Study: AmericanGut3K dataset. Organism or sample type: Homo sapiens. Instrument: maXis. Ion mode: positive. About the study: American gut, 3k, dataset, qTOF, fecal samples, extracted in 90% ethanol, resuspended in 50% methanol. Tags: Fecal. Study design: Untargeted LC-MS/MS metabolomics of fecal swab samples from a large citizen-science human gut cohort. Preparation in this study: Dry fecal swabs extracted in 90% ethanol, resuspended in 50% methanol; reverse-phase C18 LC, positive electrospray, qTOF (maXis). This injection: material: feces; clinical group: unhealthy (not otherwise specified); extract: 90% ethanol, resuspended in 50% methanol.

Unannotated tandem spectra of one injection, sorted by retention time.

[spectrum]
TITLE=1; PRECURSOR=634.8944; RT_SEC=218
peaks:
89.0612=891
90.0637=149
133.0842=999
175.0909=127
177.1129=591
199.1262=151
210.1193=134
221.1433=166
232.1292=145
243.1527=235
254.1453=199
265.1663=313
274.1798=89
295.6922=116
298.1757=95
309.2017=88
461.2769=125
626.3826=99
627.3878=112
628.3743=82
633.3441=265
634.9028=101

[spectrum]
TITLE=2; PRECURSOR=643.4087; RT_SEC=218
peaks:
89.0583=999
102.0639=189
133.0844=383
144.0780=521
166.0906=502
177.1158=710
210.1149=265
217.1060=223
232.1310=251
295.6965=208
391.1827=317
430.2551=256
590.8763=298
634.9006=587
634.9733=199
635.4041=649
635.8951=227
637.3858=365
637.8616=331
638.3805=213
641.8468=194
643.4041=909

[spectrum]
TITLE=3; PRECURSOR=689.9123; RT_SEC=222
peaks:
89.0591=712
133.0876=765
134.0877=135
144.0795=135
166.0905=154
167.0926=138
177.1130=299
221.1380=229
232.1325=159
254.1427=181
271.1525=152
330.8771=97
340.2169=142
428.2838=104
678.9279=174
679.4281=193
679.9061=138
681.4194=111
687.4274=396
687.9393=314
688.4042=109
689.9066=999

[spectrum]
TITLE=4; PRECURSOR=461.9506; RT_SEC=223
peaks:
80.0546=297
81.0575=49
87.0414=71
89.0593=697
90.0622=49
102.0684=312
124.0788=294
131.0698=133
133.0870=999
135.1077=53
146.0941=222
155.0991=271
168.1075=104
175.0963=84
177.0804=58
177.1121=400
188.1062=127
199.1271=52
208.1305=51
221.1392=191
265.1653=66
276.1515=66

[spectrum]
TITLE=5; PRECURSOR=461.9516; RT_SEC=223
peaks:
87.0458=83
89.0599=619
102.0687=203
102.0868=53
124.0808=221
133.0874=999
134.0885=69
135.0947=83
146.0925=97
155.1042=75
174.0461=61
175.0070=59
177.1118=353
188.1067=88
199.1277=237
210.1240=70
221.1481=128
243.1655=53
295.6897=64
357.0944=107
429.4020=54
459.1989=93

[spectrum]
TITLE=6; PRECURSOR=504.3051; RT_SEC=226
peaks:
80.0559=245
89.0586=796
102.0671=119
124.0754=134
133.0856=999
133.1494=121
134.0886=282
146.0942=324
166.0900=619
166.1404=111
177.1116=533
188.1022=493
199.1271=448
210.0956=190
210.1152=155
221.1374=253
235.0667=116
235.7919=195
243.1520=308
265.1566=290
276.1562=153
353.2174=127

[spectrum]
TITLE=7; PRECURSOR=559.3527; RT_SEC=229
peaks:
89.0594=120
125.0963=33
133.0845=43
177.1099=30
189.1066=27
212.1376=30
215.1275=999
216.1344=72
259.1566=97
303.1799=95
304.1817=30
309.2027=27
347.2048=39
371.2303=23
523.3108=188
524.3170=30
541.3208=150
542.3275=42
543.3390=46
557.3091=73
557.6439=55
559.3553=161

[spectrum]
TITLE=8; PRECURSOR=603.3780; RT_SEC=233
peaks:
124.0788=52
133.0856=66
178.1129=51
197.1140=68
215.1291=999
216.1275=115
241.1531=81
259.1555=63
265.1635=56
303.1791=140
304.1820=62
357.2188=52
567.2946=63
567.3408=159
568.3272=78
585.3499=307
586.3525=109
586.6684=61
599.9897=92
601.3311=64
601.6557=106
603.3821=239

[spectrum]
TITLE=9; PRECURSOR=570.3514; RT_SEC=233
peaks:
89.0599=927
102.0644=144
124.0816=300
131.0694=202
133.0854=999
155.1008=421
164.0988=144
166.0846=284
168.1055=131
177.1135=542
188.1012=180
199.1259=372
214.1220=137
218.0986=134
221.1395=323
254.1448=134
265.1694=193
270.8375=140
287.1624=137
397.2341=137
437.2546=131
556.8665=127

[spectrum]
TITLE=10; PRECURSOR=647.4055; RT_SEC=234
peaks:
89.0595=147
125.0974=90
133.0896=75
215.1293=999
216.1335=150
241.1398=66
259.1559=178
299.1717=30
303.1790=127
304.1895=32
327.2011=28
347.2119=91
348.2149=39
429.1150=27
557.2141=29
611.3615=56
612.3700=29
613.3613=28
629.3731=166
630.3856=49
631.3827=45
647.4044=347

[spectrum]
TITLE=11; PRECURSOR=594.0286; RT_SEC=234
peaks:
89.0588=853
90.0653=91
102.0680=280
124.0805=208
131.0715=98
133.0856=791
146.0909=144
155.0993=511
156.0954=93
159.1038=91
166.0910=218
175.0987=117
177.1131=999
188.1046=189
199.1245=356
200.1290=144
212.1365=125
221.1392=320
231.1260=104
243.1540=356
310.1897=110
591.6448=125

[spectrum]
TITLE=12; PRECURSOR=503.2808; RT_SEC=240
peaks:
87.0417=92
89.0584=247
102.0676=216
111.0719=59
124.0829=107
127.0456=70
133.0852=265
146.0949=142
155.0803=47
155.0984=137
162.1075=49
162.9216=47
177.1126=223
190.1148=49
208.1350=70
243.1464=70
321.1375=53
345.1505=82
349.1889=56
370.7343=47
467.2159=50
503.2867=999

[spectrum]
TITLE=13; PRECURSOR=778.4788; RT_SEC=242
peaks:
117.0695=163
133.0871=290
140.0822=135
177.1111=177
215.1303=906
216.1288=168
221.1351=163
259.1539=177
269.1348=135
278.9906=140
294.2198=135
303.1746=233
345.1728=135
356.1404=145
374.3289=163
385.2588=191
414.0231=135
471.0863=140
513.2279=177
548.6691=140
679.4705=177
778.4703=999

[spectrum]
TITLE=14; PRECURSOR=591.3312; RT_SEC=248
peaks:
80.0536=52
89.0592=154
102.0676=56
133.0643=45
133.0846=63
168.1068=70
173.1184=76
177.1138=188
178.1211=46
199.1343=182
218.0998=43
221.1364=145
243.1677=56
245.1370=43
299.1417=151
419.2323=68
466.2319=90
525.2736=51
551.3054=54
570.4158=60
588.3736=57
591.3340=999

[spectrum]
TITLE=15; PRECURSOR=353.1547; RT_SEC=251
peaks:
93.0613=448
143.0936=654
151.1138=844
165.0775=620
171.0122=620
179.0392=551
185.0253=362
192.8928=327
227.9645=413
229.1367=345
272.9871=637
287.0918=362
291.9408=413
311.1681=362
329.1765=517
331.1975=293
332.3773=568
335.1935=396
338.2082=345
351.1942=999

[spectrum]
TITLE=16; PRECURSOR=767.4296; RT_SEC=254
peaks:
107.0838=179
133.0849=83
164.9272=74
199.1343=327
200.1430=92
213.9677=102
223.0502=108
242.2835=80
267.1865=89
298.1900=86
346.0847=77
350.6737=89
370.2956=80
426.1761=99
441.1669=102
542.1000=92
547.1410=89
670.4097=77
686.1233=99
741.0178=99
765.4554=108
767.4410=999

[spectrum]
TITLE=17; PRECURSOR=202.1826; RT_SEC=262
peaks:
125.9628=42
154.0826=67
156.1776=35
174.1853=605
175.1920=42
184.1680=227
189.9973=58
202.1829=999

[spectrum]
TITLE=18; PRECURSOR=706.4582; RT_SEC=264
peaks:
89.0608=123
93.0681=106
133.0812=110
143.1071=999
144.1114=202
175.0974=116
177.1100=110
211.0961=106
233.0813=159
243.1631=110
265.1694=120
287.1812=113
301.1538=149
391.1884=110
399.0074=116
466.2448=116
637.9876=110
669.4807=103
689.4254=110
703.2846=123
704.9134=116
706.4666=826

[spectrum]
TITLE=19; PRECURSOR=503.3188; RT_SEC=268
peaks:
99.9875=70
122.1047=73
134.0695=78
148.1142=67
175.0964=70
178.0953=98
179.1759=117
186.1363=67
195.0853=109
196.0983=78
223.1688=70
237.0606=81
266.0112=98
304.9458=95
347.1256=98
377.1268=67
403.1048=73
451.3209=78
459.1349=73
465.2472=95
501.2552=151
503.3201=999

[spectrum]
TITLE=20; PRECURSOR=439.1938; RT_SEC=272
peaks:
119.0865=47
146.0923=86
157.1171=89
159.1157=101
167.9928=56
177.1195=139
252.1919=56
256.9951=50
260.1439=83
260.9612=92
265.1295=104
265.1595=56
277.0911=71
302.1646=89
309.1282=62
319.1546=89
355.8118=59
379.1747=255
401.0606=56
413.0373=83
439.1967=999

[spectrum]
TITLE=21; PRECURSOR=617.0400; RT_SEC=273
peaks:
133.0872=288
243.9356=280
245.9370=999
246.9253=377
247.9319=608
248.9169=340
269.9368=277
274.9330=280
287.9481=360
290.9247=294
329.9588=314
331.9483=231
349.9678=260
351.9567=263
393.9719=514
413.9734=602
455.9842=294
457.9830=265
475.9980=280
477.9853=400
540.0065=639
558.0134=340

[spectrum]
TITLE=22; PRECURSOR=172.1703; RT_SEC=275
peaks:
112.1153=47
128.9398=51
130.0100=36
130.9666=40
131.9301=140
135.1183=83
143.0844=44
149.9420=34
150.0197=40
167.9505=78
172.1713=999

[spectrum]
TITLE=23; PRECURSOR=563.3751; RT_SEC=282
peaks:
79.0538=19
85.0618=27
86.0945=43
87.0457=25
112.0849=19
113.0959=26
133.0906=25
139.0517=30
143.1111=40
183.1349=21
188.0329=27
219.1118=21
264.0646=20
285.2494=26
317.8454=21
387.2131=23
413.3162=20
497.6843=30
520.9169=36
546.5607=26
561.3394=27
563.3780=999

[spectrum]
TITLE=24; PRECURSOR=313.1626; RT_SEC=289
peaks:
79.0513=75
98.9690=107
107.0877=60
117.0092=72
135.1175=81
151.1123=69
152.0847=81
153.0623=78
165.0963=63
176.9858=78
179.1414=57
179.9852=66
209.1211=140
233.0752=69
237.1125=149
265.1020=78
269.8974=81
272.7490=75
279.2337=86
280.2386=81
311.1909=81
313.1643=999

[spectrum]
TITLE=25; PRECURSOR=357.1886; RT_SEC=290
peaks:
83.0498=42
108.0928=37
120.0856=38
123.0655=44
172.1953=35
187.0585=31
192.8665=42
229.0462=37
261.0175=27
283.0874=51
298.0966=40
304.0882=23
344.2137=51
345.2343=30
355.1246=44
355.2472=133
355.2772=113
357.1882=999

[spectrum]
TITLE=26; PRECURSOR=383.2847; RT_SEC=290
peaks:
89.0603=21
133.0837=15
147.1149=10
171.1385=999
172.1410=154
365.2553=101
366.2592=38
381.2051=13

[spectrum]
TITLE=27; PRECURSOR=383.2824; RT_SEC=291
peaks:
147.1200=11
171.1386=999
172.1414=149
173.1442=26
365.2536=126
366.2550=47
367.2605=13

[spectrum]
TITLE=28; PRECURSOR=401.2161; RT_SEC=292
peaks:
115.9575=15
117.0724=15
151.9806=19
171.1339=14
179.9374=17
187.0033=23
195.1583=14
197.1311=15
207.0985=20
231.0907=16
247.9323=14
255.8443=18
275.1015=39
277.9762=23
300.9501=22
343.1431=15
357.1922=29
377.0107=43
399.2143=19
399.3001=24
399.3409=37
401.2174=999

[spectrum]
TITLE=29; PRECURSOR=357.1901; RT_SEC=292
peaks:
97.0652=37
154.9860=31
157.0778=28
161.0046=22
197.1043=40
231.0813=24
263.9638=21
287.1426=31
294.9598=25
309.2695=25
310.2517=20
313.3026=26
314.8662=22
318.8801=29
320.2461=25
336.0477=24
339.2249=34
340.2332=24
355.1515=34
355.2444=102
355.2862=43
357.1899=999

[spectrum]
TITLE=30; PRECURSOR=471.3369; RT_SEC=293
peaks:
89.0596=34
133.0853=33
171.1384=999
172.1426=115
177.1145=20
453.3069=172
454.3096=41
469.2029=15
471.3323=34
